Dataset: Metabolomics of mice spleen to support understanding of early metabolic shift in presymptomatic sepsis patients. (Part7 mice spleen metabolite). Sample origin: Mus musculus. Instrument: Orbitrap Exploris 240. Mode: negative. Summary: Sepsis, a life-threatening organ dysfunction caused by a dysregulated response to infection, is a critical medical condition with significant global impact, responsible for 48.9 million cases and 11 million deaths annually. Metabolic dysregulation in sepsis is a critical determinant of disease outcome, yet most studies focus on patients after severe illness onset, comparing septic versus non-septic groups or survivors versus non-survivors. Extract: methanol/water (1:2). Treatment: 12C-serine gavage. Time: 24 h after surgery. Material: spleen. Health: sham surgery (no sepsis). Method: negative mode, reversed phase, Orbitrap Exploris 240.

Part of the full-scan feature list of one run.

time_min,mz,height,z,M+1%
8.15,756.740,3.8e4,-,-
8.15,302.874,3.4e4,-,-
8.15,611.717,3.3e4,-,-
8.15,573.788,3.2e4,-,-
8.16,190.888,5.5e4,-,-
8.16,305.860,4.0e4,-,-
8.16,390.872,3.3e4,-,-
8.16,654.805,3.3e4,-,-
8.17,468.816,3.5e4,-,-
8.17,539.825,3.4e4,-,-
8.17,860.678,3.3e4,-,-
8.18,210.867,5.5e4,-,-
8.18,324.835,4.8e4,-,-
8.18,295.137,4.6e4,-,-
8.18,672.780,3.2e4,-,-
8.19,619.767,5.6e4,-,-
8.19,197.902,5.1e4,-,-
8.20,119.033,3.2e4,-,-
8.21,102.934,8.2e4,-,-
8.21,754.740,5.5e4,-,-
8.21,347.841,3.1e4,-,-
8.24,480.811,4.3e4,-,-
8.24,325.907,3.8e4,-,-
8.24,394.818,3.2e4,-,-
8.25,289.895,4.0e4,-,-
8.25,288.936,4.0e4,-,-
8.25,318.872,4.0e4,-,-
8.27,470.979,1.5e5,-,-
8.27,293.885,1.1e5,-,-
8.27,456.006,1.1e5,-,-
8.27,123.878,1.0e5,-,-
8.27,200.859,1.0e5,-,-
8.27,219.951,9.4e4,-,-
8.27,281.903,7.2e4,-,-
8.27,171.879,5.6e4,-,-
8.27,83.931,5.5e4,-,-
8.27,508.874,5.1e4,-,-
8.27,158.939,4.9e4,-,-
8.27,397.138,4.8e4,-,-
8.27,426.829,4.5e4,-,-
8.27,793.691,4.1e4,-,-
8.27,86.947,3.4e4,-,-
8.28,414.851,4.8e4,-,-
8.28,346.863,4.3e4,-,-
8.28,778.710,3.5e4,-,-
8.28,221.842,3.5e4,-,-
8.28,184.890,3.5e4,-,-
8.28,141.936,3.4e4,-,-
8.28,407.879,3.2e4,-,-
8.29,738.767,4.7e4,-,-
8.29,318.798,4.6e4,-,-
8.29,624.754,4.1e4,-,-
8.29,321.872,3.9e4,-,-
8.30,102.934,7.1e4,-,-
8.30,474.781,4.9e4,-,-
8.30,517.779,4.1e4,-,-
8.30,283.137,4.1e4,-,-
8.30,132.923,3.5e4,-,-
8.31,193.857,6.0e4,-,-
8.31,458.862,4.8e4,-,-
8.31,141.913,4.2e4,-,-
8.31,474.193,3.5e4,-,-
8.31,477.779,3.3e4,-,-
8.32,544.818,4.6e4,-,-
8.32,214.926,3.2e4,-,-
8.34,204.018,5.6e4,-,-
8.34,539.825,3.4e4,-,-
8.35,289.895,5.9e4,-,-
8.35,283.856,5.3e4,-,-
8.35,160.893,4.5e4,-,-
8.35,87.925,4.0e4,-,-
8.35,165.894,3.8e4,-,-
8.35,344.864,3.1e4,-,-
8.36,312.172,3.2e4,-,-
8.37,195.874,9.3e4,-,-
8.37,190.934,6.2e4,-,-
8.37,147.939,4.3e4,-,-
8.37,672.780,3.3e4,-,-
8.37,159.008,3.3e4,-,-
8.38,219.950,8.6e4,-,-
8.38,260.917,4.6e4,-,-
8.38,266.896,4.0e4,-,-
8.38,403.850,3.8e4,-,-
8.38,384.874,3.4e4,-,-
8.39,223.901,1.1e5,-,-
8.39,122.894,9.2e4,-,-
8.39,486.786,4.7e4,-,-
8.39,147.942,4.0e4,-,-
8.39,616.768,3.7e4,-,-
8.40,102.934,6.6e4,-,-
8.40,573.789,3.7e4,-,-
8.40,417.849,3.6e4,-,-
8.40,306.908,3.2e4,-,-
8.41,489.826,4.7e4,-,-
8.41,437.221,4.6e4,-,-
8.41,507.876,3.3e4,-,-
8.42,328.213,1.8e5,-,-
8.42,209.919,4.4e4,-,-
8.42,538.801,3.8e4,-,-
8.43,219.863,1.7e5,-,-
8.43,214.867,1.3e5,-,-
8.43,230.843,1.1e5,-,-
8.43,247.902,9.3e4,-,-
8.43,286.052,9.1e4,-,-
8.43,212.921,5.4e4,-,-
8.43,174.926,4.8e4,-,-
8.43,496.790,4.3e4,-,-
8.43,201.867,4.0e4,-,-
8.43,174.952,3.8e4,-,-
8.43,284.878,3.5e4,-,-
8.43,385.163,3.2e4,-,-
8.43,149.004,3.1e4,-,-
8.45,163.897,1.2e5,-,-
8.45,393.894,5.0e4,-,-
8.45,199.900,4.4e4,-,-
8.45,657.749,4.3e4,-,-
8.45,218.868,3.4e4,-,-
8.46,186.934,4.0e4,-,-
8.46,357.922,3.3e4,-,-
8.46,348.839,3.1e4,-,-
8.47,299.234,7.3e4,-,-
8.47,102.934,7.0e4,-,-
8.47,488.091,6.6e4,-,-
8.47,624.707,4.4e4,-,-
8.47,270.971,4.0e4,-,-
8.47,176.949,3.7e4,-,-
8.47,582.881,3.5e4,-,-
8.47,488.779,3.4e4,-,-
8.47,100.953,3.2e4,-,-
8.47,617.768,3.1e4,-,-
8.47,195.904,3.1e4,-,-
8.48,219.951,9.1e4,-,-
8.48,93.909,5.4e4,-,-
8.48,191.932,5.1e4,-,-
8.48,410.812,3.9e4,-,-
8.49,205.883,5.8e4,-,-
8.50,387.287,6.3e4,-,-
8.50,327.831,4.6e4,-,-
8.50,308.864,3.8e4,-,-
8.50,302.874,3.6e4,-,-
8.50,333.864,3.6e4,-,-
8.50,330.899,3.5e4,-,-
8.50,678.796,3.4e4,-,-
8.51,333.135,2.1e5,-,-
8.51,228.846,1.9e5,-,-
8.51,150.876,1.5e5,-,-
8.51,163.847,1.5e5,-,-
8.51,350.125,1.3e5,-,-
8.51,209.834,1.3e5,-,-
8.51,216.864,1.0e5,-,-
8.51,401.123,8.9e4,-,-
8.51,498.785,5.8e4,-,-
8.51,269.877,5.4e4,-,-
8.51,271.874,4.8e4,-,-
8.51,397.139,4.8e4,-,-
8.51,256.868,3.9e4,-,-
8.51,156.895,3.4e4,-,-
8.51,128.871,3.3e4,-,-
8.51,292.883,3.3e4,-,-
8.51,117.000,3.2e4,-,-
8.52,320.834,3.5e4,-,-
8.53,189.858,6.5e4,-,-
8.53,172.894,4.4e4,-,-
8.53,355.849,3.3e4,-,-
8.54,159.887,3.6e4,-,-
8.54,141.868,3.6e4,-,-
8.54,263.866,3.5e4,-,-
8.54,518.831,3.3e4,-,-
8.54,611.717,3.2e4,-,-
8.56,382.131,5.5e4,-,-
8.56,647.046,3.9e4,-,-
8.56,673.743,3.8e4,-,-
8.56,309.153,3.3e4,-,-
8.57,365.140,1.5e5,1,20
8.57,433.128,6.9e4,-,-
8.57,443.084,5.7e4,-,-
8.57,171.886,4.7e4,-,-
8.57,238.858,4.3e4,-,-
8.58,102.933,7.2e4,-,-
8.58,151.884,6.9e4,-,-
8.59,511.071,4.7e4,-,-
8.59,227.901,4.5e4,-,-
8.59,251.938,3.6e4,-,-
8.59,539.826,3.2e4,-,-
8.60,226.892,1.7e5,-,-
8.60,186.904,1.5e5,-,-
8.60,129.867,1.5e5,-,-
8.60,134.895,1.1e5,-,-
8.60,228.908,7.1e4,-,-
8.60,184.856,6.6e4,-,-
8.60,165.844,5.0e4,-,-
8.60,131.944,3.6e4,-,-
8.60,124.891,3.4e4,-,-
8.60,165.894,3.3e4,-,-
8.61,159.897,1.5e5,-,-
8.61,233.155,6.6e4,-,-
8.61,191.860,6.2e4,-,-
8.61,294.880,4.8e4,-,-
8.61,426.103,4.4e4,-,-
8.61,654.806,4.1e4,-,-
